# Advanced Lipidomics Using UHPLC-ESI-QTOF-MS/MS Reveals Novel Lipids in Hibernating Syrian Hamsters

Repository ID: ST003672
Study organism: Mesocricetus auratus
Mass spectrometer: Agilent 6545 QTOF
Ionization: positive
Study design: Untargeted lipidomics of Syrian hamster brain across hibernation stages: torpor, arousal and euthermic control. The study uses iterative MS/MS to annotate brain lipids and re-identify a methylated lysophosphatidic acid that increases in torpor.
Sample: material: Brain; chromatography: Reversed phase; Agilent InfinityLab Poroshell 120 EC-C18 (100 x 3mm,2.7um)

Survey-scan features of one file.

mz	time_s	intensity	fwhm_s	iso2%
188.968	415	5.4e2	53	-
745.549	415	1.3e3	8	-
704.522	416	1.7e3	7	-
360.362	416	4.4e2	6	-
170.154	417	1.9e3	173	-
859.529	418	9.3e2	9	-
804.610	418	7.3e2	16	-
182.166	418	4.5e2	1	-
557.447	418	4.7e2	2	-
881.512	418	5.9e2	8	-
783.559	419	5.7e2	7	-
742.538	419	4.5e2	6	-
425.365	420	4.4e2	2	-
782.532	420	6.5e2	6	-
667.561	420	1.4e3	12	-
651.535	420	5.1e2	7	-
497.425	421	4.4e2	5	-
744.553	421	6.0e2	8	-
695.592	421	5.7e2	14	-
167.154	421	4.7e2	5	-
101.107	422	5.9e2	49	-
772.549	422	8.1e2	7	-
805.613	425	4.7e2	5	-
360.362	425	5.5e2	21	-
730.619	426	1.6e3	6	-
140.126	426	4.6e2	5	-
854.540	426	4.6e2	6	-
924.014	426	4.4e2	10	-
668.565	426	7.4e2	12	-
500.379	426	5.3e2	14	-
806.533	426	4.9e2	6	-
551.503	427	1.0e3	7	-
810.574	427	5.0e2	5	-
178.123	427	4.4e2	7	-
802.595	427	7.4e2	8	-
752.600	427	6.7e2	6	-
399.317	427	4.3e2	6	-
568.541	427	1.9e3	5	-
730.538	427	5.5e2	8	-
340.393	427	4.6e2	51	-
492.476	427	4.3e2	5	-
164.927	428	4.6e2	4	-
532.469	428	4.8e2	8	-
287.208	428	4.5e2	6	-
469.393	428	4.3e2	9	-
569.544	428	7.1e2	8	-
510.488	428	5.1e2	10	-
803.599	428	4.5e2	5	-
644.493	429	7.0e2	13	-
230.957	430	5.3e2	33	-
642.593	430	4.9e2	22	-
604.537	430	4.6e2	6	-
148.954	430	5.6e2	23	-
603.534	431	1.1e3	7	-
738.672	433	9.5e2	5	-
213.009	433	5.8e2	20	-
693.577	433	9.9e2	6	-
415.274	433	9.3e2	16	-
745.551	433	8.4e2	6	-
294.206	433	4.5e2	18	-
695.592	433	4.3e2	2	-
437.351	434	1.4e3	16	-
396.308	434	9.1e2	14	-
653.582	434	5.7e2	5	-
761.627	434	5.7e2	5	-
403.233	434	4.7e2	18	-
945.617	435	8.9e2	3	-
711.589	435	5.5e2	5	-
767.556	435	5.0e2	6	-
713.602	435	4.6e2	5	-
579.526	435	9.5e2	9	-
904.590	435	9.0e2	5	-
458.324	435	7.1e2	17	-
727.566	435	6.6e2	6	-
600.480	435	6.3e2	5	-
447.346	435	4.5e2	19	-
793.496	435	7.6e2	9	-
756.552	435	6.2e2	17	-
563.503	435	5.5e2	5	-
658.529	435	5.2e2	7	-
238.094	435	4.8e2	10	-
1013.530	435	4.5e2	6	-
931.528	436	1.7e3	7	-
888.567	437	1.4e3	7	-
692.522	437	8.9e2	5	-
575.503	437	5.4e2	9	-
718.538	437	4.8e2	9	-
973.515	437	4.6e2	5	-
905.592	437	4.5e2	4	-
190.941	437	1.0e3	9	-
383.330	438	1.3e3	8	-
657.542	438	1.2e3	7	-
776.579	438	1.2e3	9	-
620.468	438	9.3e2	5	-
672.538	438	6.9e2	11	-
663.453	438	6.1e2	11	-
749.532	438	5.8e2	9	-
695.584	438	5.7e2	6	-
531.407	438	4.6e2	13	-
686.556	438	4.9e2	11	-
794.500	438	4.5e2	6	-
804.610	439	1.9e3	14	-
766.559	439	9.6e2	9	-
730.536	439	8.9e2	7	-
381.315	439	8.7e2	10	-
544.457	439	8.0e2	15	-
754.537	439	6.0e2	7	-
386.349	439	5.5e2	5	-
601.518	439	4.5e2	5	-
757.557	439	4.3e2	11	-
728.519	439	1.7e3	7	-
771.564	439	1.4e3	7	-
385.346	439	1.1e3	9	-
795.564	439	1.0e3	9	-
742.582	439	9.2e2	7	-
902.647	441	1.4e3	12	-
367.335	441	1.1e3	9	-
792.574	441	7.4e2	11	-
724.572	442	6.1e2	7	-
651.535	442	5.9e2	11	-
652.542	442	4.4e2	6	-
370.355	442	1.2e3	11	-
410.324	442	9.2e2	16	-
424.339	442	7.4e2	17	-
694.564	442	7.4e2	6	-
800.634	442	4.6e2	10	-
743.588	442	4.5e2	8	-
785.583	442	4.4e2	7	-
801.638	442	4.3e2	3	-
892.616	443	1.3e3	6	-
779.568	443	4.5e2	4	-
894.599	444	9.0e2	6	-
882.513	444	6.1e2	15	-
727.583	444	4.8e2	14	-
230.249	444	4.7e2	10	-
518.492	445	1.7e3	5	-
700.571	445	1.0e3	10	-
713.567	445	6.5e2	11	-
695.590	445	5.4e2	6	-
722.553	445	1.8e3	6	-
444.308	445	1.0e3	17	-
682.555	445	7.6e2	7	-
783.564	445	5.5e2	7	-
713.601	445	4.9e2	6	-
558.485	446	1.6e3	7	-
818.602	446	7.7e2	7	45
985.494	446	6.0e2	17	-
833.600	446	4.8e2	8	-
758.624	446	1.8e3	7	-
1039.313	446	5.4e2	7	104
167.154	446	5.2e2	10	-
753.554	446	5.1e2	4	-
903.492	447	1.3e3	12	-
828.550	448	1.4e3	8	-
105.028	448	6.5e2	4	-
807.495	449	7.0e2	9	-
910.475	449	4.9e2	16	-
830.608	449	4.7e2	10	-
902.489	449	2.0e3	14	-
829.476	449	4.8e2	18	-
984.491	450	9.8e2	14	-
445.381	450	4.5e2	11	-
806.491	450	1.6e3	14	-
585.481	450	5.6e2	25	-
176.139	450	4.4e2	9	-
839.551	450	7.2e2	14	-
327.201	450	4.3e2	6	-
828.473	451	8.8e2	16	-
603.534	451	1.2e3	18	-
140.126	451	5.0e2	25	-
228.179	451	4.2e2	3	-
1237.848	452	4.8e2	5	-
785.512	452	1.2e3	16	-
1235.842	452	1.1e3	5	-
747.565	452	7.4e2	7	-
213.009	452	5.3e2	25	-
439.382	452	5.1e2	32	-
1194.818	453	5.2e2	3	-
668.565	453	5.0e2	9	-
385.378	453	4.6e2	19	-
542.514	454	9.8e2	9	-
112.095	454	5.2e2	32	-
862.533	454	4.7e2	12	-
751.572	454	2.0e3	8	-
736.569	454	6.3e2	5	-
294.206	454	5.1e2	3	-
719.593	454	8.9e2	6	-
1236.845	454	8.7e2	6	-
628.499	454	4.6e2	23	-
720.596	456	5.6e2	8	-
138.128	456	7.7e2	6	-
786.565	457	4.9e2	8	-
167.154	458	5.1e2	18	-
844.617	459	1.1e3	8	-
850.473	460	4.7e2	3	-
151.096	460	4.8e2	8	-
868.617	461	7.3e2	6	-
105.029	461	5.3e2	19	-
822.575	461	1.4e3	7	-
116.144	461	5.0e2	2	-
854.489	462	6.8e2	14	-
869.620	462	5.0e2	6	-
890.489	462	5.6e2	7	-
776.579	462	4.8e2	18	-
810.525	463	1.5e3	20	-
771.565	463	5.3e2	11	-
385.378	463	5.1e2	66	-
833.510	463	4.4e2	17	-
333.335	464	4.7e2	11	-
795.614	465	5.3e2	8	-
785.643	466	7.9e2	7	-
811.529	466	7.5e2	21	-
772.629	466	1.5e3	8	-
754.618	466	1.3e3	8	-
726.588	466	9.4e2	8	-
832.507	467	8.4e2	15	-
723.554	467	7.4e2	7	-
896.549	467	5.9e2	7	-
690.506	467	2.0e3	7	-
784.640	467	1.3e3	7	-
794.610	467	9.6e2	8	-
685.478	467	4.7e2	8	-
779.601	467	4.5e2	5	-
804.551	467	1.8e3	7	-
773.632	467	8.2e2	8	-
552.506	467	5.3e2	7	-
100.076	467	4.5e2	7	-
178.123	467	4.3e2	7	-
816.622	468	1.4e3	8	-
680.522	469	1.5e3	7	-
551.503	469	1.2e3	8	-
797.580	469	8.0e2	8	-
798.644	470	1.4e3	7	-
781.637	470	6.0e2	8	-
520.333	470	5.8e2	22	-
780.633	471	1.2e3	8	-
391.351	471	4.7e2	13	-
820.626	471	8.1e2	6	-
104.992	471	4.4e2	13	-
812.542	472	2.1e3	18	-
922.566	472	6.1e2	9	-
719.589	472	4.8e2	8	-
522.597	473	2.0e3	19	-
124.112	473	7.1e2	29	-
718.581	474	5.9e2	6	-
188.969	474	4.6e2	8	-
523.600	474	9.4e2	17	-
834.523	474	5.6e2	23	-
720.554	474	5.4e2	9	-
823.586	475	8.6e2	8	-
425.367	475	4.2e2	3	-
547.399	476	5.5e2	22	-
762.598	476	4.4e2	9	-
445.368	477	1.3e3	7	-
663.453	477	4.5e2	23	-
605.453	477	6.9e2	27	-
589.461	477	6.1e2	18	-
140.126	478	4.9e2	6	-
101.107	478	5.4e2	35	-
781.556	479	1.9e3	9	-
809.588	479	6.1e2	6	-
582.556	479	5.0e2	2	-
717.526	479	6.5e2	9	-
300.201	480	6.3e2	97	-
808.584	480	9.6e2	9	-
734.613	480	5.0e2	8	-
921.422	480	5.0e2	11	-
716.522	481	1.4e3	7	-
667.561	481	4.7e2	13	-
798.575	482	5.0e2	7	-
815.478	482	1.4e3	6	-
697.608	482	4.5e2	7	-
738.504	482	4.4e2	3	-
713.499	482	9.5e2	8	-
773.467	482	4.2e2	6	-
294.206	484	4.6e2	9	-
469.393	484	4.4e2	7	-
391.349	484	4.3e2	10	-
724.568	484	5.4e2	7	-
739.571	484	4.7e2	8	-
798.645	486	4.8e2	7	-
738.624	486	4.5e2	8	-
399.316	486	4.9e2	48	-
756.634	487	1.7e3	9	-
112.095	487	5.1e2	7	-
836.590	487	6.1e2	7	-
403.361	487	6.0e2	28	-
779.616	487	5.0e2	11	-
198.992	487	4.5e2	4	-
882.567	487	1.3e3	16	-
880.554	487	5.9e2	6	-
780.631	488	6.1e2	9	-
403.233	488	4.7e2	25	-
735.565	488	1.2e3	7	-
823.511	488	1.0e3	13	-
778.612	489	1.0e3	9	-
694.619	489	4.9e2	16	-
213.009	490	5.2e2	57	-
883.570	490	4.8e2	14	-
722.559	490	1.2e3	10	-
824.515	490	5.8e2	11	-
551.504	490	5.5e2	8	-
151.096	490	5.1e2	4	-
782.650	491	1.0e3	7	-
824.661	491	7.3e2	7	-
804.631	491	4.8e2	9	-
807.652	491	4.3e2	4	-
148.097	493	1.8e3	105	-
759.491	493	6.3e2	10	-
520.333	493	4.7e2	19	-
603.534	494	1.6e3	8	-
766.537	494	7.2e2	9	-
737.509	494	1.0e3	10	-
784.584	495	1.2e3	8	-
775.586	495	8.5e2	8	-
167.154	495	4.7e2	9	-
188.968	495	4.4e2	34	-
316.234	495	4.5e2	7	-
716.524	495	1.4e3	9	-
715.527	496	6.7e2	8	-
276.144	496	7.5e2	5	-
761.508	496	9.6e2	8	-
760.629	496	7.0e2	10	-
627.534	497	6.8e2	8	-
783.492	497	4.9e2	8	-
403.233	497	4.3e2	10	-
739.524	497	8.8e2	7	-
835.595	498	4.8e2	8	-
628.500	498	4.6e2	9	-
391.351	498	4.5e2	15	-
223.116	498	1.3e3	100	-
140.126	499	4.8e2	20	-
116.143	499	4.6e2	2	-
360.362	499	4.5e2	60	-
101.107	500	4.9e2	6	-
449.337	501	8.5e2	62	-
194.118	502	2.0e3	108	-
695.593	502	4.5e2	11	-
608.572	502	4.7e2	9	-
775.648	502	4.3e2	7	-
439.382	502	5.2e2	75	-
171.157	502	4.5e2	7	-
747.490	503	1.0e3	8	-
829.492	503	5.5e2	7	-
703.527	504	1.5e3	8	-
774.644	504	7.1e2	8	-
178.123	504	4.4e2	11	-
579.531	504	1.4e3	7	-
748.494	505	6.0e2	9	-
148.954	505	5.4e2	3	-
629.550	506	4.3e2	8	-
692.558	506	8.0e2	5	-
769.554	506	4.7e2	12	-
399.317	506	4.3e2	13	-
805.625	507	4.3e2	7	-
768.551	508	9.5e2	9	-
804.622	508	9.1e2	6	-
800.660	508	5.3e2	9	-
748.575	510	1.6e3	13	-
669.577	510	5.7e2	14	-
182.165	510	4.7e2	5	-
403.233	511	5.1e2	19	-
100.075	511	4.4e2	4	-
808.665	512	9.6e2	9	-
770.509	513	1.2e3	9	-
773.584	513	7.3e2	18	-
792.491	513	6.6e2	5	-
520.333	513	5.4e2	69	-
830.646	513	5.0e2	9	-
603.534	514	9.2e2	10	-
788.600	514	8.2e2	9	-
778.539	515	8.1e2	10	-
888.623	515	5.3e2	5	-
890.655	515	7.2e2	10	-
808.584	515	1.3e3	9	-
787.596	516	1.5e3	10	-
101.107	516	6.4e2	21	-
151.096	516	6.3e2	7	-
751.531	516	1.2e3	8	-
445.369	517	8.0e2	8	-
157.170	517	6.5e2	46	-
167.154	517	5.3e2	13	-
604.537	517	6.0e2	11	-
912.636	517	4.3e2	7	-
770.568	518	5.6e2	10	-
399.316	519	4.7e2	19	-
606.554	519	1.3e3	12	-
887.561	519	9.6e2	8	-
148.954	520	4.4e2	10	-
811.595	520	5.7e2	7	-
184.170	520	5.7e2	61	-
909.543	520	5.4e2	12	-
777.546	521	4.4e2	24	-
130.159	521	1.9e3	128	-
748.573	521	5.1e2	4	-
772.585	521	1.1e3	13	-
106.966	521	6.4e2	49	-
644.494	521	5.1e2	26	-
140.126	523	4.4e2	8	-
776.544	523	7.3e2	21	-
